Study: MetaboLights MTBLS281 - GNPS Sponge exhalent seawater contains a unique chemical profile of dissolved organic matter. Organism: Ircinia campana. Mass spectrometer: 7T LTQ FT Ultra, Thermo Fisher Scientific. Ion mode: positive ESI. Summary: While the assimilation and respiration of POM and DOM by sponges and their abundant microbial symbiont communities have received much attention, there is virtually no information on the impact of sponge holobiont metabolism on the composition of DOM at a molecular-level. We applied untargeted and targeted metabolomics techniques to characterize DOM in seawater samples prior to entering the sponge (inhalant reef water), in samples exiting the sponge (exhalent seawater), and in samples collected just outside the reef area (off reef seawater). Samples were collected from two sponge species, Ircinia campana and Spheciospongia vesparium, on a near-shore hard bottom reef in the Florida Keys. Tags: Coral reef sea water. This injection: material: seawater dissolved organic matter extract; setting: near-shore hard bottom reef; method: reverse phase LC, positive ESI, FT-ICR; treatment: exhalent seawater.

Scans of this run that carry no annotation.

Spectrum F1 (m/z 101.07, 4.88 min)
(68.9954 44), (72.9848 128), (73.8961 585), (82.8868 999), (83.9929 194), (86.0086 156)

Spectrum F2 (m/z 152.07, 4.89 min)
(69.9752 71), (71.9961 37), (82.8697 363), (90.0334 54), (95.9497 192), (106.0196 65), (107.0020 61), (108.9725 185), (109.8506 999), (110.8945 322), (111.9329 145), (122.0438 54), (122.9871 48), (123.9275 165), (124.9457 229), (130.9347 73), (133.9861 639), (135.1193 297), (149.9897 42)

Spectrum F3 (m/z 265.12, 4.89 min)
(190.1350 69), (202.9764 39), (205.1311 58), (219.1917 82), (220.1336 35), (221.0653 253), (229.2163 40), (233.0991 36), (237.0944 117), (247.1206 999), (248.1581 123)

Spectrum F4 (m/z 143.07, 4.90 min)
(70.9841 103), (82.9361 70), (84.1171 34), (85.9093 51), (96.9241 279), (98.9955 40), (100.0664 107), (101.0659 43), (101.9354 319), (110.9345 235), (114.8857 135), (115.9235 59), (120.0040 60), (124.9159 999), (125.9823 105)

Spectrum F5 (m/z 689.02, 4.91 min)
(202.2430 72), (432.7167 112), (438.4016 87), (507.0070 76), (526.4180 86), (608.6965 115), (616.0081 96), (617.1078 115), (625.3008 116), (627.3022 101), (635.0490 97), (642.1957 98), (644.1931 416), (645.1841 637), (652.2458 94), (653.1153 341), (654.3174 105), (658.3651 75), (670.0106 999), (671.0273 576), (679.3813 110), (680.0527 218)

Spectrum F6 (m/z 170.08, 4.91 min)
(83.9672 30), (85.9463 72), (88.0400 31), (97.9785 48), (108.9614 39), (109.9074 171), (110.8992 112), (111.9379 78), (114.0639 32), (123.9623 211), (124.9749 39), (125.8856 77), (127.8869 820), (129.0109 77), (138.0388 42), (139.8791 58), (141.1167 36), (141.9549 242), (143.1810 56), (151.9866 999), (153.0141 186)

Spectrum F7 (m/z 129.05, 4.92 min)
(67.0035 37), (82.9285 999), (83.9818 137), (86.0749 42), (86.9896 127), (87.9160 319), (97.0804 77), (100.9985 95), (101.9605 272), (110.8963 644), (111.9695 785)

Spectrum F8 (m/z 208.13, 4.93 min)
(102.9451 127), (106.8992 44), (130.9691 999), (135.0528 32), (148.1516 44), (148.9807 526), (150.0853 42), (162.0852 100), (164.2016 53), (166.0470 88), (167.0194 86), (180.0011 154), (190.1091 588), (191.0918 64), (198.7982 40)

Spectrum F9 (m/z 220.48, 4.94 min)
(114.0405 58), (115.9592 56), (136.0486 95), (138.9642 69), (149.9961 70), (160.0900 148), (161.9721 62), (164.1654 60), (174.0370 165), (175.0548 151), (176.1822 193), (177.0220 242), (178.0356 362), (178.9978 166), (188.0845 62), (190.2215 100), (192.0637 213), (193.0015 180), (202.0610 999), (203.0119 894), (204.1065 103), (205.1787 72)

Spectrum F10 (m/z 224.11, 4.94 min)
(75.9455 66), (102.0004 60), (109.8801 35), (147.9556 110), (149.0742 40), (149.9368 999), (163.0081 31), (164.0374 44), (164.9613 44), (166.0734 48), (178.0766 150), (179.9828 33), (182.0557 68), (182.9441 53), (196.1550 45), (205.0368 155), (206.0653 563), (207.0854 68), (224.1120 442)

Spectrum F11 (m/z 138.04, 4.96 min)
(55.8958 34), (68.9270 167), (72.0462 44), (82.1072 102), (82.9685 37), (95.1043 59), (95.8988 999), (96.9879 291), (98.0427 55), (109.9053 478), (110.8962 193), (119.9467 493), (121.0134 393)

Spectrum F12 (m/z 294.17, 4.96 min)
(128.0747 141), (194.1139 41), (204.9837 30), (216.0763 39), (230.1001 101), (232.1495 45), (234.0773 83), (234.9426 32), (236.1294 42), (248.0726 147), (249.0788 82), (250.0721 170), (252.1366 31), (258.1452 82), (259.0259 44), (262.0628 42), (266.1534 65), (275.2219 81), (276.1224 999), (277.1093 231)

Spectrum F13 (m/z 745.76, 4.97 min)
(410.3482 101), (431.1812 143), (431.8748 166), (539.1598 109), (636.9941 146), (648.2537 225), (651.4727 188), (657.1241 115), (666.0953 84), (667.1866 277), (683.0779 240), (698.6110 132), (699.4116 124), (700.9561 215), (702.1435 122), (709.2653 263), (709.9676 101), (710.8254 99), (713.7511 204), (727.2626 999), (728.1150 762), (729.1842 118)

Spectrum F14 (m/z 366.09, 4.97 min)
(262.0975 33), (276.0723 47), (277.0792 57), (280.2325 32), (285.2545 38), (302.0237 67), (303.1997 61), (304.1397 79), (305.0823 49), (306.1392 53), (319.1499 55), (320.1396 122), (321.0533 133), (322.2609 185), (323.2543 37), (329.0801 92), (330.2350 122), (334.0978 36), (338.2231 50), (347.1836 509), (348.1196 999), (349.0358 241)

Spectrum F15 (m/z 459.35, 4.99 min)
(359.8456 56), (379.1483 40), (396.1383 33), (397.1089 44), (398.3351 46), (399.1324 37), (400.2342 42), (405.1920 66), (413.0427 150), (414.2095 93), (415.0902 115), (416.3062 78), (422.9410 218), (423.4681 34), (424.0356 126), (428.0798 32), (437.1019 35), (437.9827 37), (440.9867 999), (442.0801 894), (450.1051 68), (451.2451 50)

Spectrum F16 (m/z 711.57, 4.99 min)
(287.0439 43), (321.1790 50), (362.1331 49), (453.3480 80), (477.9746 52), (591.3815 66), (624.1782 61), (649.1492 58), (650.2014 110), (656.8436 42), (665.2855 53), (667.1200 245), (668.1760 116), (675.3769 181), (676.2554 137), (679.3527 44), (688.6190 81), (693.1336 999), (694.1407 334), (695.1417 68), (701.7038 65), (702.3688 158)

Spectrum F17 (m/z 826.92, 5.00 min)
(335.1235 295), (382.9245 280), (403.4031 282), (460.1158 301), (627.3558 446), (628.7118 269), (637.2475 342), (638.1712 484), (729.1323 301), (752.3329 272), (757.3797 278), (765.3533 364), (781.6653 290), (782.3079 688), (783.4014 534), (786.6567 366), (790.9039 271), (795.7529 329), (804.4958 443), (808.1956 999), (809.0313 677), (814.8730 313)

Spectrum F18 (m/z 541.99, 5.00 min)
(421.8614 45), (443.2330 54), (478.1202 58), (479.2650 44), (480.0339 45), (495.0731 54), (495.9435 123), (497.1608 158), (498.1028 119), (499.0721 38), (504.8039 75), (505.3428 49), (505.9980 91), (506.9302 147), (510.4842 47), (513.9585 49), (520.0450 43), (522.4534 33), (523.1377 571), (524.2225 999), (525.1414 169), (532.3103 100)

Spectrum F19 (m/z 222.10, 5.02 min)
(87.9859 34), (101.9787 229), (129.9838 49), (146.9066 31), (148.0256 999), (179.9925 69), (204.0555 235)

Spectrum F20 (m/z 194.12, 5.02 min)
(134.9193 33), (137.9302 41), (148.0462 999), (148.9980 99), (151.9861 63), (152.8141 81), (165.9949 94), (175.9549 390), (177.0996 49)

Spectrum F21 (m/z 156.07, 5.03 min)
(95.8991 40), (96.9888 55), (109.9662 164), (110.9445 44), (113.9075 999), (127.9345 249), (137.9402 544), (138.9784 90)

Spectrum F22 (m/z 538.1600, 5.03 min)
(434.3182 44), (441.1188 66), (457.8269 69), (463.0456 43), (465.1619 44), (476.2151 42), (477.2637 99), (478.3447 91), (479.1754 59), (485.0396 82), (491.7514 85), (493.2740 124), (494.2887 185), (497.0341 38), (501.1587 104), (502.0767 91), (502.8544 80), (503.4133 42), (519.2640 303), (520.1443 999), (521.1217 489), (529.0115 70)

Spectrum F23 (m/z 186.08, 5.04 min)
(97.9603 50), (125.9024 173), (126.8550 35), (138.0932 39), (139.9156 77), (141.9307 81), (144.1118 137), (157.9090 39), (168.0678 999), (168.9558 91)

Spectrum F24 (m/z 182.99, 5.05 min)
(104.9127 69), (120.9255 66), (123.1118 143), (123.9944 154), (124.9431 44), (126.9479 63), (137.0147 69), (138.0780 66), (139.0065 47), (140.0757 41), (140.9528 150), (146.9188 39), (151.0090 47), (152.9851 35), (155.0089 210), (155.9813 36), (164.0602 42), (164.9282 999), (165.9256 240), (174.0647 46)

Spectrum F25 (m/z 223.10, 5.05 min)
(102.0209 269), (102.9496 55), (129.9075 58), (146.8937 33), (147.9920 999), (148.9344 270), (158.0897 33), (163.1011 43), (176.9698 56), (179.0141 39), (179.9156 82), (180.8809 37), (194.9689 32), (204.0341 167), (205.0648 238)

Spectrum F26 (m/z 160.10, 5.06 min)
(97.9763 147), (114.0445 49), (115.9701 50), (142.0200 999), (142.9822 41)

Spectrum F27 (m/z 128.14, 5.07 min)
(71.9342 121), (73.9867 36), (82.9109 699), (84.9687 34), (85.9408 73), (99.9695 93), (100.9491 126), (109.9193 165), (110.9617 999)

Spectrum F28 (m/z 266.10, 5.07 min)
(113.9204 566), (131.9890 597), (164.0042 44), (174.0440 30), (178.0554 52), (180.0849 37), (192.0813 43), (204.2098 67), (206.1438 45), (207.1019 32), (208.1417 44), (220.0630 270), (221.0686 59), (222.1163 178), (223.0272 51), (224.0490 38), (230.0685 65), (234.2299 33), (238.0722 127), (247.1825 36), (248.1069 999), (249.1192 144)

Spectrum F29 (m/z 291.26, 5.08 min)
(128.0682 999), (201.9665 31), (203.1514 85), (220.2308 49), (229.2030 33), (231.0630 37), (232.0656 39), (244.9366 67), (246.1031 89), (247.0753 131), (255.1461 41), (263.1237 45), (273.0735 511), (274.0910 349)

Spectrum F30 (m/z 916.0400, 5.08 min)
(282.9579 124), (355.2038 116), (452.1242 396), (521.2998 94), (526.8773 101), (578.0361 231), (599.1933 103), (627.0069 163), (687.8652 142), (699.6990 116), (725.3238 137), (729.8364 275), (745.1961 226), (770.6721 226), (797.1776 325), (835.2820 95), (836.2825 280), (854.3864 84), (872.2487 95), (875.5816 359), (896.9814 868), (898.2909 999)

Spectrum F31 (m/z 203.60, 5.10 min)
(124.9767 33), (126.0563 111), (130.1269 31), (138.0616 46), (142.9373 62), (144.0464 35), (146.1206 39), (147.1224 53), (149.9092 39), (157.1569 133), (158.9918 107), (160.1261 40), (161.0072 166), (162.0081 243), (168.2083 64), (171.1582 40), (175.0128 197), (176.0292 283), (185.0189 999), (185.9632 602), (187.1593 92), (188.1096 38)

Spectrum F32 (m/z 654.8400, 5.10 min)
(330.3184 77), (488.3450 79), (541.4760 62), (556.3226 65), (573.9680 118), (577.4089 73), (592.2324 86), (593.2205 85), (600.9901 145), (603.9028 106), (609.0605 200), (610.1494 157), (611.5210 350), (618.1277 232), (618.9923 375), (619.7178 135), (624.2653 81), (635.5064 116), (636.0937 999), (637.1425 948), (638.1246 157), (645.2710 63)

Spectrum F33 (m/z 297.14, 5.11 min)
(180.9299 30), (222.0736 33), (233.0904 96), (235.0634 81), (236.1575 65), (237.0813 158), (238.0776 38), (250.2212 35), (251.0397 167), (252.0983 44), (253.1436 176), (254.0156 93), (255.1612 55), (260.2179 38), (261.1281 116), (265.1886 36), (269.0088 75), (270.1334 31), (278.1952 194), (279.0786 999), (280.0946 211), (297.1369 184)

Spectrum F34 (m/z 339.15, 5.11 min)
(266.0864 31), (275.2343 31), (275.9754 55), (277.2809 75), (278.1375 44), (279.2532 49), (293.1459 125), (294.1470 72), (295.1655 121), (296.2343 38), (303.1570 60), (320.1205 46), (321.0653 999), (322.0396 210)

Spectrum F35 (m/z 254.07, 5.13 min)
(83.9769 101), (101.9788 999), (130.0164 72), (147.9792 54), (161.9311 79), (170.0955 42), (179.9402 426), (211.9481 35), (235.0786 59), (236.0199 198), (254.0730 144)

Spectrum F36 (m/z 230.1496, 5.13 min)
(85.9950 58), (95.9292 159), (96.9244 223), (102.0323 76), (107.9809 66), (110.9755 60), (112.0842 158), (113.9797 664), (125.0455 59), (126.1017 254), (126.9611 95), (152.1295 115), (153.0934 79), (166.1302 61), (170.0683 228), (184.1119 107), (186.0761 62), (188.9814 60), (194.2375 202), (202.1299 127), (212.0478 999), (213.0526 170)

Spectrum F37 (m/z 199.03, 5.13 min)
(80.9744 227), (82.9455 407), (85.8968 147), (93.0492 237), (94.9970 206), (96.9947 442), (100.1289 154), (107.0703 240), (111.0393 203), (114.1216 233), (121.1097 265), (125.1380 143), (139.0676 210), (140.0571 147), (153.1780 168), (157.0508 121), (157.9324 410), (163.0939 276), (171.2204 183), (180.2339 177), (181.0929 999), (182.1922 220)

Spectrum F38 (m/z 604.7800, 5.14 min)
(343.2834 52), (349.2210 59), (403.2839 88), (497.0075 55), (500.8866 56), (513.1075 55), (515.4526 58), (534.4053 53), (541.0464 49), (543.1112 62), (550.8730 195), (558.8955 59), (560.2311 136), (561.1647 201), (562.7996 52), (568.2303 185), (569.1337 232), (569.6750 52), (581.3298 59), (586.0585 933), (587.0549 999), (595.0316 51)

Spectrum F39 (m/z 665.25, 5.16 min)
(501.0992 60), (513.2465 74), (559.0448 62), (560.3667 60), (567.4302 56), (571.0444 83), (576.9755 84), (595.5706 93), (598.6790 99), (601.8957 86), (603.2213 320), (611.3530 92), (612.0179 118), (620.7521 81), (621.3015 431), (622.3042 153), (629.1636 177), (630.0287 79), (633.4698 107), (636.0087 61), (647.1003 999), (648.1541 182)

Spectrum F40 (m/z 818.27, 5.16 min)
(434.3094 209), (434.9729 209), (498.0793 304), (504.3112 273), (595.4174 352), (635.0970 222), (637.8264 246), (645.0823 301), (645.9904 398), (648.2151 235), (670.5267 251), (672.2375 233), (695.6751 359), (752.2045 336), (774.0186 292), (775.3194 235), (776.9460 356), (782.0782 225), (782.8506 310), (797.9275 207), (799.3519 450), (800.1068 999)

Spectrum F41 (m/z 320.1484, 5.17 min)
(230.2698 44), (246.1105 57), (258.1667 87), (260.0375 50), (274.2025 103), (276.0584 99), (278.0839 44), (284.0903 84), (292.1397 35), (302.0828 999), (303.0639 121), (320.1491 237)

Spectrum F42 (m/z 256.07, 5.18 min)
(84.0519 77), (101.9923 789), (102.9669 127), (130.0231 57), (150.0055 760), (163.1520 50), (179.9067 126), (181.0070 74), (181.9465 999), (196.0784 180), (209.0296 61), (210.0744 80), (212.0142 96), (214.1329 48), (220.1525 59), (223.1751 52), (224.1678 61), (228.0728 80), (237.0640 349), (238.1159 625), (239.0209 135), (256.0675 170)

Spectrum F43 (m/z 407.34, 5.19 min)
(303.0458 30), (327.0916 45), (344.3096 34), (345.0436 139), (346.1193 34), (348.1611 40), (361.0739 78), (362.1565 104), (363.1743 187), (364.1167 66), (371.0670 75), (372.0922 62), (374.9744 42), (379.1202 35), (380.1362 48), (383.1157 31), (385.6559 32), (389.0604 999), (390.0564 641), (398.0257 50)

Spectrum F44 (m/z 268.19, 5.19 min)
(166.1436 39), (176.1544 37), (180.0977 58), (194.0825 128), (196.1799 52), (206.1107 40), (208.1890 121), (212.0530 48), (222.0704 155), (223.0608 38), (223.9861 69), (226.1308 41), (232.1749 77), (236.0782 63), (240.0847 46), (250.1411 999), (251.0182 155), (259.1747 40)

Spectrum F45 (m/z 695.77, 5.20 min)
(511.3351 116), (525.1277 57), (579.7430 63), (593.3180 71), (612.5802 127), (615.2296 99), (616.3252 89), (632.9022 80), (640.9872 74), (646.4470 180), (650.5601 196), (651.2557 126), (652.4672 144), (659.3599 103), (660.2637 172), (661.1624 78), (665.3166 212), (673.5593 86), (675.3521 96), (677.1010 999), (678.0876 649), (679.1624 158)

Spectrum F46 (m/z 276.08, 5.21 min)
(136.1253 52), (174.0198 72), (185.8162 58), (202.0977 84), (212.0114 75), (214.1716 117), (214.9715 50), (216.1890 90), (218.2059 78), (230.0580 122), (231.1650 78), (232.0910 149), (233.0441 122), (234.1205 81), (240.1313 87), (240.9061 89), (248.0873 84), (257.0518 254), (258.0492 999), (259.0266 139), (260.9705 78), (266.7639 50)

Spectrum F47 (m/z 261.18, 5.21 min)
(113.9825 38), (132.0063 838), (156.0171 999), (175.0964 69), (197.1266 39), (200.9784 57), (202.0720 56), (215.0291 94), (217.1016 102), (217.8859 41), (219.0252 548), (225.0555 41), (226.2666 40), (229.1925 35), (231.0452 33), (233.1832 50), (243.0645 816), (243.9974 146), (246.1089 34), (252.0633 37)

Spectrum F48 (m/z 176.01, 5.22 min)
(88.9395 151), (101.0292 40), (101.9815 75), (114.9891 63), (116.0851 86), (126.0315 31), (126.9983 36), (130.0055 410), (131.0691 58), (132.0951 58), (133.0459 142), (133.9577 175), (135.1443 53), (140.1736 61), (146.0764 43), (146.9700 46), (147.9931 399), (157.0737 265), (157.9524 999), (159.0848 274), (161.1536 51), (166.9682 58)

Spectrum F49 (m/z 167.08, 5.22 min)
(110.9902 999), (121.0181 40), (123.1132 40), (123.9932 38), (124.9180 613), (125.9012 173), (138.9704 108), (140.0342 197), (148.9801 344), (149.9823 194)

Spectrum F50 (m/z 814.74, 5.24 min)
(294.8324 105), (359.0315 106), (368.2193 119), (456.3327 97), (471.1451 101), (565.4077 121), (586.1595 165), (625.1897 435), (726.6716 115), (727.7744 305), (731.9097 141), (751.0134 96), (752.1002 300), (753.6497 148), (768.2373 167), (770.3050 259), (771.3759 135), (775.9037 122), (778.9409 158), (796.0244 631), (797.0157 999), (797.8500 213)

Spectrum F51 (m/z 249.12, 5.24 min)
(164.0379 20), (189.1795 50), (203.0954 101), (204.1699 64), (205.1229 37), (206.1392 31), (206.9008 42), (221.1500 60), (222.0395 20), (230.1849 22), (231.0724 603), (232.0587 87), (240.3031 25), (249.1211 999)

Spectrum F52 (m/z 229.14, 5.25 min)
(115.9342 183), (128.9976 65), (141.9848 30), (146.9565 190), (151.0402 43), (156.1505 40), (158.9995 61), (169.0501 37), (170.0650 92), (182.9545 104), (184.0872 61), (185.0435 50), (187.0115 61), (193.0420 37), (197.0464 36), (198.1425 196), (200.9975 117), (201.9276 77), (210.1542 30), (210.9822 999), (212.0235 121)

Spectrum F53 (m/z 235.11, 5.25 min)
(146.9845 48), (156.1346 32), (162.9660 32), (164.1044 34), (174.0647 217), (174.9935 146), (179.1152 230), (189.1181 71), (190.0530 43), (191.1702 173), (192.0092 33), (193.1199 126), (205.0617 48), (207.0887 115), (217.0922 999), (218.1010 95)

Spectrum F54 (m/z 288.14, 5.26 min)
(138.0697 34), (151.1105 65), (168.0961 509), (226.0730 57), (228.0778 60), (229.1683 30), (234.1166 153), (242.0763 119), (243.2025 33), (244.1702 121), (246.0758 33), (252.0842 345), (260.0753 38), (269.1292 75), (270.0750 999), (271.1342 124), (279.1323 49)

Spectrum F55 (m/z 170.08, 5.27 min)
(85.9740 47), (97.0296 36), (97.9957 42), (99.9250 34), (108.9179 56), (110.0572 175), (110.9072 109), (111.9477 49), (113.8943 42), (124.0355 150), (125.1222 36), (125.9106 100), (127.9709 706), (129.1510 40), (138.1091 87), (142.0319 229), (151.9850 999), (152.9940 223)

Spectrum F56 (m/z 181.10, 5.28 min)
(98.9508 33), (111.0204 41), (121.0934 44), (121.9215 61), (122.9121 39), (123.9354 56), (125.0624 77), (135.0825 215), (135.9490 84), (137.0973 120), (138.1376 37), (138.9206 146), (139.9198 170), (149.0005 70), (152.9884 229), (154.1704 58), (163.0327 999), (164.0384 182)

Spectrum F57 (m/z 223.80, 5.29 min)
(72.9026 78), (73.8805 49), (101.9514 534), (102.9562 198), (130.9738 45), (132.0300 44), (148.0030 999), (149.0142 901), (150.0255 944), (163.0237 86), (164.0052 66), (164.9784 70), (177.0291 86), (178.1471 115), (179.1717 61), (181.0305 104), (181.9907 97), (183.0508 49), (195.1491 51), (196.0189 78), (205.1045 515), (206.0369 569)

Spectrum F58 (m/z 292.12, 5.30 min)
(128.1176 302), (129.0150 47), (166.0954 48), (189.0580 32), (203.8931 45), (222.0444 33), (228.1130 36), (230.1164 86), (231.1517 55), (233.0857 40), (234.1815 38), (245.1171 47), (246.0131 161), (247.2042 103), (248.0848 83), (256.0625 55), (257.0549 46), (264.0670 89), (273.0977 446), (274.1027 999), (275.1689 217), (282.7307 39)

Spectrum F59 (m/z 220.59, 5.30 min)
(161.0133 37), (174.1517 60), (175.1349 92), (176.0449 41), (177.1151 90), (178.0609 76), (179.0131 48), (192.0244 77), (193.1513 53), (202.0621 287), (203.1215 999), (204.1429 61)

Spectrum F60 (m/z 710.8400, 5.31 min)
(337.2419 88), (436.1290 75), (577.2398 116), (581.0432 152), (603.0074 144), (608.2382 120), (612.2100 79), (635.6727 112), (646.6002 90), (648.3088 150), (661.0519 75), (664.9976 98), (665.6139 95), (666.2390 119), (667.3130 120), (673.9279 140), (674.8887 166), (675.9979 66), (688.7282 79), (692.1730 802), (693.1190 999), (694.1436 81)

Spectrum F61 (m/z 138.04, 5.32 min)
(56.0214 116), (66.9598 62), (68.9278 73), (71.9328 117), (81.9078 212), (82.9428 103), (95.0253 243), (95.9997 999), (96.8698 436), (102.0945 95), (108.9611 36), (110.0058 813), (110.9812 530), (120.0038 673), (121.0242 529)

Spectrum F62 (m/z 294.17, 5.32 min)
(95.9731 32), (128.0509 56), (204.1721 41), (222.1013 34), (230.1499 142), (232.1335 50), (234.1753 58), (248.0881 192), (249.1389 39), (250.1587 139), (251.2242 33), (258.1065 58), (259.0704 31), (264.1279 34), (265.9987 62), (276.0569 999), (277.0511 164), (284.8863 47)

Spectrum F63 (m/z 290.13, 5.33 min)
(151.1491 43), (168.1069 315), (169.0986 47), (230.1927 49), (231.1556 34), (234.1459 123), (244.1776 135), (245.1466 37), (246.1587 62), (252.1440 149), (254.0799 65), (262.0850 64), (271.1942 79), (272.1062 999), (272.9839 204)
